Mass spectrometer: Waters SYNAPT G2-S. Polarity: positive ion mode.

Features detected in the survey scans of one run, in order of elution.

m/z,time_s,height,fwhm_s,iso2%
684.204,646,7.4e2,3,-
275.102,646,5.9e2,9,-
397.140,646,5.1e2,4,-
297.141,646,4.5e2,20,-
687.191,646,4.7e2,18,-
462.184,646,6.6e2,8,-
252.120,646,6.6e2,3,-
378.161,646,5.1e2,10,-
480.209,646,4.5e2,9,-
275.089,648,4.8e2,6,-
351.149,648,8.5e2,4,-
319.125,648,6.4e2,3,-
201.049,648,5.2e2,4,-
577.248,649,9.0e2,6,-
329.098,649,5.3e2,3,-
462.204,649,5.1e2,3,-
761.198,649,4.4e2,4,-
751.216,649,6.6e2,2,-
295.125,649,5.5e2,5,-
489.189,649,4.7e2,6,-
510.247,650,6.0e2,9,-
272.092,650,7.9e2,2,-
560.220,650,6.0e2,8,-
349.325,650,5.6e2,2,-
285.332,650,4.8e2,7,-
621.280,650,4.4e2,9,-
702.303,650,4.7e2,5,-
363.155,651,4.5e2,5,-
674.305,651,7.3e2,2,-
572.227,651,7.2e2,4,-
434.191,651,5.0e2,21,-
604.268,651,4.5e2,5,-
326.376,652,6.6e2,4,-
909.244,652,7.1e2,10,-
303.103,652,4.9e2,5,-
127.074,652,4.6e2,16,-
279.130,652,4.4e2,8,-
378.158,654,5.7e2,4,-
409.176,654,7.4e2,13,-
761.218,654,4.8e2,9,-
610.169,654,5.7e2,3,-
489.181,654,4.7e2,11,-
686.192,655,8.0e2,24,-
418.147,655,4.4e2,16,-
324.142,656,5.9e2,2,-
246.076,656,4.5e2,9,-
324.151,656,8.2e2,1,-
392.150,656,5.3e2,6,-
524.218,656,5.2e2,3,-
446.135,656,4.9e2,5,-
290.100,656,4.7e2,4,-
452.196,656,4.6e2,3,-
400.137,656,9.1e2,11,-
432.176,656,8.7e2,1,-
338.158,656,4.4e2,21,-
740.379,656,4.4e2,3,-
983.262,657,4.7e2,11,-
486.179,657,4.6e2,4,-
416.150,657,7.5e2,7,-
588.200,657,5.6e2,15,-
554.285,657,5.3e2,15,-
453.184,657,5.1e2,5,-
480.216,657,4.7e2,9,-
262.148,657,7.5e2,10,-
489.189,657,5.3e2,4,-
630.265,658,6.3e2,4,-
670.332,658,5.4e2,6,-
231.060,658,5.4e2,3,-
572.226,658,7.8e2,3,-
486.184,658,6.4e2,15,-
576.264,658,6.3e2,6,-
648.281,658,5.3e2,3,-
483.251,658,4.8e2,1,-
533.233,659,5.4e2,4,-
236.089,659,4.9e2,5,-
560.234,659,4.8e2,9,-
501.191,659,8.1e2,11,-
696.358,659,5.1e2,8,-
462.184,659,8.2e2,4,-
505.227,659,7.8e2,4,-
906.237,659,6.2e2,2,-
564.263,659,4.7e2,2,-
351.151,660,7.5e2,7,-
557.219,660,6.8e2,6,-
630.266,660,5.3e2,4,-
444.168,660,4.8e2,4,-
275.092,660,4.7e2,3,-
560.220,660,4.4e2,5,-
422.187,660,6.6e2,8,-
434.192,660,5.1e2,6,-
1056.273,660,4.4e2,2,-
631.270,660,5.0e2,20,-
401.135,660,4.4e2,4,-
329.103,660,8.1e2,7,-
493.227,660,7.3e2,8,-
368.176,660,6.3e2,1,-
643.261,660,5.0e2,4,-
303.102,660,4.9e2,3,-
503.205,660,5.2e2,9,-
674.312,660,4.7e2,8,-
489.182,660,4.6e2,5,-
572.226,661,8.1e2,4,-
364.137,661,6.8e2,9,-
578.245,661,4.8e2,2,-
320.114,661,4.6e2,6,-
241.269,661,8.4e2,5,-
471.174,661,6.0e2,9,-
303.086,661,5.1e2,11,-
517.165,661,7.4e2,11,-
489.202,661,5.8e2,7,-
391.142,661,5.1e2,3,-
242.922,661,4.6e2,5,-
374.336,661,4.3e2,10,-
670.255,663,4.6e2,3,-
409.171,664,6.0e2,4,-
533.238,664,6.0e2,10,-
361.138,664,5.7e2,5,-
276.089,664,4.3e2,5,-
268.298,664,4.3e2,4,-
422.190,664,6.7e2,6,-
374.136,664,4.6e2,7,-
537.260,664,4.4e2,13,-
275.092,664,7.4e2,8,-
557.226,664,6.8e2,6,-
405.160,664,5.3e2,11,-
462.202,664,5.2e2,16,-
272.091,665,5.3e2,16,-
324.150,666,8.3e2,7,-
410.175,666,4.6e2,3,-
604.278,666,4.4e2,5,-
719.315,667,5.3e2,7,-
228.085,667,4.8e2,7,-
315.096,667,4.7e2,2,-
232.137,667,8.7e2,13,-
319.130,667,7.9e2,5,-
258.276,667,7.4e2,9,-
351.151,667,6.7e2,13,-
275.103,667,5.5e2,9,-
246.076,667,5.1e2,6,-
224.090,667,4.7e2,11,-
485.201,667,6.7e2,12,-
330.099,667,4.7e2,8,-
418.147,667,4.4e2,11,-
186.057,667,7.9e2,5,-
378.161,667,6.1e2,4,-
374.140,667,6.1e2,3,-
480.212,667,5.7e2,15,-
772.345,667,5.0e2,3,-
505.226,667,4.7e2,4,-
595.262,667,4.5e2,2,-
268.295,667,4.4e2,5,-
254.118,667,4.4e2,3,-
610.169,667,7.5e2,2,-
443.193,667,5.5e2,2,-
242.281,668,7.8e2,5,-
701.307,668,7.4e2,7,-
362.360,668,7.9e2,2,-
397.137,668,6.1e2,26,-
417.156,668,5.8e2,4,-
439.213,668,5.4e2,18,-
124.074,668,4.8e2,4,-
489.185,669,4.8e2,5,-
560.233,669,4.5e2,11,-
489.199,669,4.4e2,4,-
515.210,669,5.9e2,2,-
835.219,669,5.8e2,6,-
588.198,669,5.6e2,5,-
261.076,669,5.2e2,6,-
232.139,669,8.1e2,3,-
761.206,669,7.5e2,4,-
452.199,669,5.8e2,2,-
328.117,669,5.8e2,3,-
279.130,669,5.5e2,5,-
356.116,669,4.6e2,4,-
789.373,669,4.6e2,14,-
647.297,669,4.5e2,3,-
611.176,670,6.3e2,2,-
329.101,670,8.5e2,9,-
234.094,670,5.9e2,5,-
560.222,670,4.4e2,2,-
471.174,671,7.8e2,2,-
648.286,671,6.4e2,2,-
767.393,671,6.8e2,16,-
980.264,671,6.4e2,3,-
252.121,671,5.9e2,4,-
577.248,671,6.6e2,2,-
324.141,671,5.9e2,3,-
537.262,671,4.7e2,2,-
564.263,671,6.0e2,3,-
489.186,671,5.2e2,13,-
374.140,671,4.8e2,12,-
410.178,672,4.4e2,3,-
416.156,672,6.9e2,2,-
152.069,672,6.8e2,14,-
980.271,672,6.0e2,2,-
452.198,672,5.4e2,9,-
378.160,672,5.0e2,9,-
772.348,672,4.4e2,2,-
908.245,672,7.4e2,9,-
297.139,672,5.9e2,9,-
453.183,672,5.8e2,4,-
303.103,672,5.5e2,2,-
434.191,672,5.4e2,19,-
480.219,672,4.7e2,3,-
166.084,672,4.4e2,1,-
503.210,673,5.3e2,9,-
560.216,673,4.6e2,2,-
280.114,673,7.7e2,15,-
631.263,673,5.9e2,4,-
338.139,673,5.3e2,7,-
621.282,673,4.7e2,14,-
444.173,673,9.1e2,8,-
356.110,673,7.6e2,2,-
232.138,673,7.5e2,2,-
761.211,673,5.6e2,7,-
616.258,673,4.5e2,6,-
271.125,673,4.5e2,5,-
170.975,674,6.5e2,9,-
556.245,674,5.7e2,3,-
400.141,674,5.4e2,4,-
277.115,674,4.5e2,4,-
537.256,674,4.5e2,3,-
714.296,674,4.4e2,6,-
486.183,674,6.2e2,4,-
560.237,674,5.8e2,15,-
356.112,674,5.4e2,8,-
805.347,674,4.4e2,2,-
362.362,675,5.6e2,3,-
523.235,675,4.8e2,11,-
643.264,675,6.1e2,12,-
560.220,675,5.9e2,10,-
767.395,675,4.8e2,11,-
909.247,678,6.2e2,4,-
980.261,678,7.8e2,4,-
111.091,678,6.4e2,4,-
446.134,679,7.2e2,6,-
550.238,679,5.2e2,3,-
564.257,679,4.6e2,2,-
486.194,679,5.3e2,3,-
485.199,679,8.3e2,12,-
533.220,679,5.7e2,3,-
762.207,679,5.3e2,13,-
659.236,679,4.3e2,8,-
521.206,680,4.6e2,4,-
648.280,680,6.3e2,5,-
557.223,680,4.9e2,11,-
159.045,680,4.6e2,7,-
599.227,680,4.6e2,6,-
741.368,680,4.4e2,11,-
515.209,681,6.2e2,10,-
415.166,681,5.3e2,6,-
315.098,681,5.0e2,3,-
242.922,681,4.4e2,15,-
359.118,681,8.4e2,3,-
533.238,681,7.7e2,4,-
391.143,682,6.1e2,3,-
835.226,682,6.0e2,3,-
615.199,682,4.9e2,5,-
576.261,682,4.6e2,17,-
631.274,682,4.5e2,5,-
295.124,682,6.1e2,3,-
588.201,682,5.8e2,5,-
275.092,682,7.6e2,3,-
761.211,682,7.5e2,4,-
631.260,682,5.3e2,3,-
270.141,682,6.5e2,3,-
348.065,682,5.9e2,5,-
573.224,682,5.6e2,2,-
510.247,682,4.7e2,2,-
275.090,682,4.5e2,8,-
233.044,682,4.3e2,23,-
416.151,683,5.8e2,6,-
644.268,683,4.7e2,3,-
471.174,683,5.6e2,6,-
745.349,683,5.2e2,2,-
702.303,683,4.4e2,6,-
435.176,683,6.1e2,2,-
686.184,683,5.0e2,6,-
572.234,683,5.8e2,3,-
480.213,683,5.6e2,7,-
349.325,683,5.5e2,10,-
338.158,684,5.2e2,15,-
835.232,684,5.0e2,6,-
359.121,684,5.5e2,4,-
335.337,684,4.7e2,5,-
268.260,684,4.4e2,5,-
517.164,685,9.1e2,8,-
982.269,685,4.7e2,4,-
685.205,685,4.5e2,2,-
493.220,685,6.4e2,4,-
433.153,685,4.9e2,3,-
687.192,686,5.2e2,11,-
452.203,686,4.6e2,8,-
467.227,687,6.5e2,9,-
537.262,687,6.9e2,9,-
234.094,687,5.0e2,1,-
833.240,687,5.5e2,3,-
304.083,687,5.1e2,3,-
352.211,687,4.5e2,5,-
907.247,687,9.0e2,9,-
240.229,687,8.9e2,10,-
417.164,687,7.3e2,2,-
343.290,687,4.4e2,3,-
491.210,687,4.3e2,6,-
980.263,688,7.2e2,12,-
351.149,688,6.5e2,7,-
908.244,688,7.8e2,16,-
564.262,688,4.9e2,4,-
234.092,688,4.9e2,1,-
686.193,689,8.9e2,2,-
422.188,689,8.6e2,16,-
324.150,689,7.8e2,2,-
761.207,689,7.6e2,10,-
280.112,689,5.6e2,6,-
280.092,689,6.7e2,5,-
835.233,690,5.1e2,6,-
268.298,690,4.8e2,4,-
59.060,690,8.8e2,9,-
364.141,690,5.0e2,5,-
275.094,690,5.0e2,2,-
675.191,691,5.4e2,3,-
285.330,691,4.4e2,20,-
324.141,692,4.8e2,5,-
710.193,692,4.4e2,5,-
501.186,693,5.8e2,4,-
155.087,693,5.1e2,11,-
319.122,693,4.5e2,4,-
375.093,693,6.8e2,8,-
768.109,693,5.6e2,4,-
433.180,693,4.3e2,5,-
275.089,693,4.7e2,7,-
183.083,693,4.6e2,5,-
434.192,693,5.4e2,9,-
536.158,693,4.5e2,9,-
156.960,694,6.4e2,15,-
533.241,694,4.9e2,4,-
347.127,694,5.8e2,5,-
670.262,695,6.0e2,8,-
397.136,695,5.9e2,1,-
560.231,695,5.6e2,4,-
489.187,695,5.2e2,6,-
351.151,695,6.8e2,9,-
453.183,695,5.1e2,5,-
631.276,695,5.0e2,5,-
599.226,695,6.2e2,9,-
320.112,695,8.6e2,11,-
480.218,695,5.6e2,8,-
418.165,695,4.9e2,11,-
528.191,695,4.9e2,14,-
560.221,697,6.8e2,3,-
304.081,697,6.5e2,3,-
505.231,697,5.3e2,2,-
577.250,697,8.0e2,4,-
524.221,697,6.5e2,7,-
232.137,697,6.1e2,5,-
505.225,697,4.8e2,3,-
397.139,697,4.6e2,3,-
838.433,697,4.4e2,5,-
364.136,697,6.9e2,3,-
588.206,697,5.8e2,5,-
648.284,697,5.4e2,5,-
611.177,697,5.2e2,12,-
487.188,697,4.5e2,4,-
462.189,698,7.0e2,2,-
471.173,698,5.5e2,5,-
714.303,698,4.3e2,6,-
409.176,698,8.1e2,6,-
533.220,698,5.3e2,6,-
453.184,698,5.1e2,2,-
351.148,698,5.0e2,4,-
284.968,698,4.4e2,8,-
363.157,698,4.3e2,3,-
401.140,698,5.1e2,2,-
480.211,698,5.1e2,20,-
503.206,698,5.0e2,6,-
982.264,698,6.2e2,6,-
319.128,699,7.8e2,7,-
557.221,699,7.4e2,8,-
576.263,699,6.2e2,3,-
304.082,699,6.1e2,2,-
416.151,699,8.0e2,21,-
551.248,699,5.1e2,1,-
908.236,699,6.1e2,4,-
329.110,699,6.0e2,6,-
489.186,699,5.3e2,13,-
772.341,699,5.1e2,14,-
111.090,699,4.7e2,7,-
338.156,699,4.7e2,2,-
246.075,699,5.7e2,3,-
258.276,699,5.6e2,11,-
446.135,699,5.3e2,2,-
523.235,699,4.5e2,8,-
374.141,700,4.9e2,7,-
361.140,700,5.5e2,4,-
745.343,700,5.3e2,16,-
719.319,700,4.6e2,18,-
409.170,700,4.5e2,2,-
685.199,701,7.1e2,2,-
427.147,701,4.4e2,3,-
307.124,701,8.0e2,15,-
